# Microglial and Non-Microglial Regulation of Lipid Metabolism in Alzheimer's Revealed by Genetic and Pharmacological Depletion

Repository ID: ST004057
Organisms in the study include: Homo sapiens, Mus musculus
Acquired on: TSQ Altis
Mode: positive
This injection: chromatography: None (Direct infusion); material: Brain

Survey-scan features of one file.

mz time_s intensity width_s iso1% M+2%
762.8 315 3.2e5 18 - -
936.4 315 2.9e5 30 - -
698.2 315 2.6e5 4 - -
664.9 315 2.4e5 23 - -
626.8 315 2.0e5 8 - -
991.8 315 1.8e5 10 - -
699.1 315 3.3e5 6 - -
727.7 315 3.0e5 268 - -
717.9 315 2.6e5 13 - -
728.8 315 2.6e5 8 - -
603.1 315 2.5e5 19 - -
927.3 315 2.2e5 10 - -
940.8 315 2.1e5 13 - -
909.2 315 2.1e5 5 - -
906.0 315 1.8e5 15 - -
964.3 316 2.6e5 6 - -
719.7 316 2.1e5 14 - -
918.8 316 2.0e5 18 - -
960.8 316 2.0e5 9 - -
690.0 317 3.2e5 8 - -
637.8 317 2.8e5 4 - -
955.8 317 2.8e5 10 - -
890.9 317 2.5e5 20 - -
677.9 317 2.1e5 6 - -
990.3 317 1.7e5 7 96 -
885.0 317 1.6e5 7 - -
704.6 318 2.8e5 37 - -
822.1 318 2.7e5 5 - -
621.2 318 2.5e5 7 - -
845.8 318 2.4e5 6 - -
624.0 318 2.3e5 263 - -
614.3 318 2.2e5 10 - -
749.6 319 3.1e5 20 - -
928.7 319 3.1e5 34 - -
938.2 319 3.0e5 4 - -
777.1 319 2.7e5 4 - -
862.0 319 2.4e5 9 - -
969.1 319 2.3e5 11 - -
715.7 319 2.2e5 277 - -
830.2 319 3.1e5 7 - -
663.9 319 2.5e5 25 - -
950.0 319 2.5e5 10 - -
716.9 319 2.4e5 6 - -
673.5 319 2.4e5 9 - -
690.5 319 2.3e5 14 - -
995.1 319 2.2e5 19 - -
657.2 319 2.2e5 5 - -
688.2 320 2.6e5 10 - -
937.2 320 2.6e5 15 - -
985.8 320 2.5e5 20 - -
953.1 320 2.5e5 8 - -
896.9 320 2.5e5 6 - -
885.4 320 2.2e5 7 - -
906.8 320 2.2e5 18 - -
871.1 320 1.5e5 7 - -
932.9 321 3.1e5 10 - -
612.8 321 2.9e5 18 - -
933.5 321 2.9e5 19 - -
631.8 321 2.8e5 13 - -
940.4 321 2.5e5 5 - -
751.8 321 2.3e5 3 - -
665.9 321 2.2e5 7 - -
971.2 321 2.0e5 18 - -
605.2 322 3.2e5 34 - -
641.0 322 2.8e5 21 - -
610.6 322 2.8e5 12 - -
917.9 322 2.6e5 9 - -
628.8 322 2.6e5 20 - -
957.7 322 2.4e5 27 - -
963.8 322 2.2e5 26 - -
645.5 322 2.0e5 10 - -
844.9 323 3.0e5 6 - -
629.9 323 2.9e5 11 - -
621.4 323 2.8e5 22 - -
649.9 323 2.5e5 9 - -
954.0 323 2.3e5 24 84 -
704.8 323 2.2e5 8 - -
924.8 323 1.9e5 9 - -
872.2 323 3.0e5 9 - -
636.8 323 2.8e5 5 - -
896.1 323 2.7e5 22 - -
659.4 323 2.6e5 29 - -
874.0 323 2.6e5 7 - -
633.0 323 2.5e5 25 - -
662.2 323 2.3e5 20 - -
640.4 324 2.7e5 22 - -
968.6 324 2.3e5 9 - -
973.2 324 2.0e5 6 - -
675.7 324 2.0e5 22 - -
655.5 325 3.2e5 18 - -
883.7 325 2.5e5 26 - -
720.6 325 2.5e5 24 - -
646.0 325 2.3e5 11 - -
634.0 325 2.2e5 11 - -
989.1 325 2.0e5 10 - -
922.8 326 2.6e5 9 - -
638.9 327 3.0e5 21 - -
914.0 327 2.5e5 10 - -
823.9 327 2.3e5 9 - -
979.2 327 1.9e5 7 - -
601.8 327 3.0e5 3 - -
975.8 327 2.5e5 10 - -
659.9 327 2.2e5 17 - -
611.4 327 2.1e5 8 - -
985.2 327 2.1e5 18 - -
892.1 327 2.1e5 12 - -
971.6 327 1.9e5 23 - -
972.5 328 2.9e5 42 - -
958.5 328 2.8e5 26 - -
878.9 328 2.0e5 11 - -
994.1 328 2.0e5 11 - -
620.4 329 2.3e5 9 - -
644.1 329 2.0e5 8 - -
675.0 329 1.9e5 13 - -
926.2 329 1.9e5 13 - -
667.3 330 3.0e5 37 - -
623.7 330 2.5e5 36 - -
911.7 330 2.2e5 14 - -
992.3 330 2.2e5 60 - -
925.9 330 2.2e5 11 - -
964.3 330 2.1e5 6 - -
902.1 330 1.7e5 5 - -
896.8 331 2.8e5 13 - -
872.8 331 2.7e5 6 - -
883.5 331 2.3e5 6 - -
977.3 331 2.2e5 18 - -
923.3 331 2.1e5 16 - -
827.8 331 2.0e5 8 - -
705.8 331 2.9e5 3 - -
720.9 331 2.3e5 10 - -
697.0 331 1.8e5 6 - -
968.3 331 1.7e5 5 - -
894.0 331 1.6e5 8 - -
851.8 332 2.8e5 7 - -
949.9 332 2.2e5 20 - -
907.7 332 2.2e5 10 - -
940.2 332 2.0e5 7 - -
905.1 332 1.5e5 6 - -
927.6 333 3.2e5 35 - -
603.4 333 2.8e5 10 - -
657.4 333 2.3e5 34 - -
618.2 333 2.3e5 24 - -
730.0 333 2.3e5 6 - -
938.9 333 2.0e5 14 - -
844.2 333 1.7e5 6 - -
690.7 334 3.2e5 23 - -
639.8 334 2.8e5 14 - -
927.1 334 1.9e5 10 - -
919.9 334 1.5e5 6 - -
980.0 334 1.3e5 7 - -
635.8 335 3.1e5 7 - -
883.2 335 3.0e5 32 - -
916.9 335 2.9e5 14 - -
986.5 335 2.6e5 12 - -
645.1 335 2.5e5 14 - -
889.0 335 2.5e5 18 - -
720.0 335 2.3e5 22 - -
874.9 335 2.3e5 6 - -
714.5 335 2.2e5 31 - -
982.9 335 2.1e5 10 - -
747.9 335 3.0e5 13 - -
952.4 335 2.6e5 12 - -
864.9 335 2.4e5 26 - -
961.3 335 2.3e5 5 - -
873.8 335 2.0e5 7 - -
893.6 336 3.0e5 314 - -
915.1 336 2.7e5 6 - -
660.6 336 2.5e5 10 - -
664.6 336 2.2e5 22 - -
653.9 336 2.2e5 7 - -
895.0 336 2.0e5 12 - -
898.1 336 1.9e5 4 - -
912.9 336 1.5e5 7 - -
645.5 337 2.6e5 24 - -
914.2 337 2.6e5 7 - -
954.6 337 2.4e5 13 - -
674.7 337 2.3e5 6 - -
877.3 337 2.3e5 9 - -
706.1 337 2.1e5 8 - -
989.2 337 1.9e5 8 - -
704.2 337 1.8e5 7 - -
974.6 338 2.9e5 19 - -
627.0 338 2.6e5 19 - -
673.0 338 2.4e5 18 - -
984.4 338 1.9e5 6 - -
646.0 338 1.8e5 5 - -
749.1 339 2.8e5 12 - -
876.7 339 2.8e5 10 - -
900.9 339 2.6e5 18 - -
674.0 339 1.8e5 5 - -
718.5 339 2.6e5 16 - -
608.7 339 2.3e5 10 - -
672.3 339 2.2e5 12 - -
880.0 339 1.4e5 3 - -
667.5 340 3.0e5 20 - -
709.0 340 2.7e5 6 - -
721.2 340 2.6e5 6 - -
720.5 340 2.5e5 9 - -
837.1 340 2.4e5 10 - -
644.5 340 2.3e5 10 - -
719.5 340 2.3e5 8 - -
956.7 340 2.1e5 9 - -
869.2 341 3.0e5 13 - -
941.5 341 3.0e5 14 - -
913.9 341 2.9e5 8 - -
919.6 341 2.6e5 31 - -
956.4 341 2.6e5 30 - -
715.9 341 2.4e5 30 - -
727.9 341 2.4e5 23 - -
664.4 341 2.3e5 9 - -
959.0 341 2.0e5 10 - -
972.1 341 1.9e5 19 - -
662.6 342 3.2e5 18 - -
610.5 343 3.2e5 15 - -
616.7 343 2.8e5 30 - -
613.4 343 2.7e5 15 - -
612.3 343 2.7e5 6 - -
909.0 343 2.6e5 37 - -
918.2 343 2.6e5 17 - -
718.0 343 2.5e5 42 - -
934.1 343 2.5e5 4 94 -
666.0 343 2.4e5 18 - -
856.9 343 2.3e5 10 - -
878.8 343 2.9e5 7 - -
962.6 343 2.8e5 17 - -
653.7 343 2.7e5 7 - -
703.7 343 2.6e5 28 - -
632.1 343 2.5e5 7 - -
676.1 343 2.5e5 10 - -
952.0 343 2.3e5 14 - -
668.0 343 2.0e5 18 - -
631.0 344 3.1e5 10 - -
957.4 344 2.8e5 29 91 -
717.1 344 2.6e5 26 - -
660.4 344 2.6e5 6 - -
644.7 344 2.6e5 14 - -
627.7 344 2.2e5 11 - -
984.0 344 2.1e5 14 - -
941.9 344 2.0e5 8 - -
976.5 345 3.2e5 30 - -
750.2 345 3.2e5 14 - -
884.6 345 3.1e5 63 - -
773.8 345 3.1e5 6 - -
702.7 345 2.7e5 17 - -
621.0 345 2.5e5 16 - -
859.4 346 2.7e5 6 - -
942.9 346 2.6e5 14 - -
889.9 346 2.6e5 10 - -
969.5 346 2.5e5 19 - -
953.5 346 2.3e5 18 - -
705.5 347 3.2e5 36 - -
897.8 347 3.0e5 14 - -
988.8 347 2.8e5 11 - -
990.6 347 2.5e5 52 - -
885.3 347 2.3e5 9 - -
762.9 347 2.2e5 6 - -
714.8 347 2.1e5 8 - -
860.9 347 1.8e5 8 - -
639.7 347 2.5e5 27 - -
726.1 347 1.9e5 8 - -
986.8 347 1.5e5 10 - -
858.9 348 3.1e5 7 - -
629.0 348 2.5e5 6 - -
968.2 348 2.5e5 17 - -
745.5 349 3.2e5 20 - -
655.0 349 2.4e5 24 - -
863.1 349 2.4e5 7 - -
995.9 349 2.4e5 7 89 -
956.0 349 2.3e5 10 - -
873.8 349 2.2e5 14 - -
990.1 349 2.1e5 6 - -
964.2 349 2.1e5 10 73 -
655.9 349 2.0e5 14 - -
624.0 350 2.7e5 22 - -
857.9 350 2.2e5 5 - -
686.1 350 2.1e5 21 - -
919.1 350 2.1e5 18 - -
749.5 351 3.3e5 23 - -
621.0 351 2.9e5 4 - -
971.6 351 2.7e5 24 - -
691.6 351 2.4e5 14 - -
983.2 351 2.4e5 5 - -
976.8 351 2.2e5 22 - -
875.1 351 2.2e5 21 - -
609.7 351 2.1e5 5 - -
665.4 352 2.7e5 8 - -
649.7 352 2.6e5 4 - -
719.6 352 2.5e5 8 - -
998.5 352 2.4e5 42 - -
955.1 352 2.2e5 25 - -
717.5 352 2.9e5 49 - -
660.8 352 2.8e5 22 - -
878.1 352 2.4e5 6 - -
936.9 352 2.4e5 7 - -
982.1 352 2.4e5 24 - -
920.0 352 2.3e5 8 - -
934.8 352 2.0e5 10 - -
911.4 353 3.3e5 52 - -
938.7 353 3.2e5 6 - -
648.9 353 2.8e5 3 - -
607.9 353 2.6e5 6 - -
663.2 353 2.6e5 15 - -
942.4 353 2.5e5 11 - -
925.8 353 2.4e5 16 - -
827.0 353 2.3e5 3 - -
677.8 353 2.3e5 14 - -
604.6 354 3.1e5 35 - -
659.5 354 2.7e5 22 - -
637.9 354 2.6e5 11 - -
927.8 354 2.5e5 11 - -
623.2 354 2.3e5 14 - -
616.3 354 2.3e5 14 - -
864.9 354 2.1e5 6 - -
884.3 355 2.9e5 2 - -
615.7 355 2.7e5 20 - -
966.5 355 2.7e5 19 - -
941.2 355 2.7e5 33 - -
688.4 355 2.5e5 13 - -
881.4 356 3.2e5 56 - -
852.0 356 3.1e5 19 - -
661.6 356 3.1e5 14 - -
628.7 356 3.0e5 8 - -
856.7 356 2.7e5 13 - -
953.2 356 2.7e5 5 90 -
613.7 356 2.6e5 35 - -
837.8 356 2.5e5 8 - -
983.6 356 2.5e5 8 - -
705.2 356 3.2e5 14 - -
747.9 356 3.2e5 18 - -
980.1 356 2.7e5 12 - -
876.0 356 2.7e5 14 - -
972.8 356 2.4e5 15 - -
667.2 356 2.4e5 16 - -
994.8 356 2.4e5 27 - -
861.9 356 2.2e5 5 - -
986.0 356 1.9e5 14 - -
927.5 357 3.1e5 28 - -
844.9 357 3.0e5 12 - -
869.0 357 2.8e5 3 - -
685.1 357 2.8e5 7 - -
626.5 357 2.5e5 18 - -
644.1 357 2.5e5 17 - -
955.8 357 2.3e5 16 - -
961.2 357 2.0e5 9 - -
870.9 357 1.9e5 18 - -
614.7 358 2.8e5 21 - -
888.9 358 2.8e5 4 - -
940.2 358 2.6e5 12 - -
672.0 358 2.2e5 19 - -
885.2 358 2.0e5 6 - -
963.9 358 1.7e5 3 - -
691.4 359 3.1e5 13 - -
686.5 359 2.9e5 47 - -
942.6 359 2.8e5 27 - -
881.9 359 2.7e5 6 - -
699.0 359 2.6e5 10 - -
674.9 359 2.6e5 14 - -
702.0 359 2.3e5 10 - -
863.9 359 2.2e5 8 - -
895.1 359 2.0e5 6 - -
749.1 360 3.1e5 22 - -
647.8 360 2.9e5 6 - -
706.9 360 2.8e5 14 - -
702.8 360 2.7e5 14 - -
882.8 360 2.7e5 5 88 -
867.0 360 2.5e5 10 - -
656.0 360 2.2e5 9 - -
965.9 360 2.1e5 13 - -
611.5 360 2.9e5 35 - -
825.0 360 2.7e5 11 - -
619.6 360 2.7e5 22 - -
891.0 360 2.5e5 10 - -
664.5 360 2.4e5 9 - -
620.2 360 2.4e5 4 - -
982.9 360 2.1e5 8 - -
732.8 361 2.9e5 48 - -
962.4 361 2.7e5 44 - -
638.0 361 2.7e5 6 - -
656.4 361 2.3e5 59 - -
674.0 361 2.0e5 18 - -
827.7 362 3.1e5 6 - -
706.4 362 2.9e5 15 - -
987.4 362 2.3e5 15 - -
645.9 362 2.3e5 24 - -
649.9 362 2.2e5 4 - -
661.2 362 2.1e5 5 - -
938.8 362 1.9e5 3 - -
650.6 363 3.0e5 11 - -
684.3 363 3.0e5 11 - -
902.7 363 3.0e5 31 - -
968.7 363 2.7e5 48 - -
720.9 363 2.6e5 19 - -
975.5 363 2.4e5 43 - -
959.8 363 2.3e5 22 - -
998.9 363 1.7e5 7 - -
859.6 364 3.1e5 16 - -
905.6 364 2.9e5 342 - -
915.0 364 2.7e5 10 - -
610.6 364 2.3e5 25 - -
958.9 364 2.1e5 4 - -
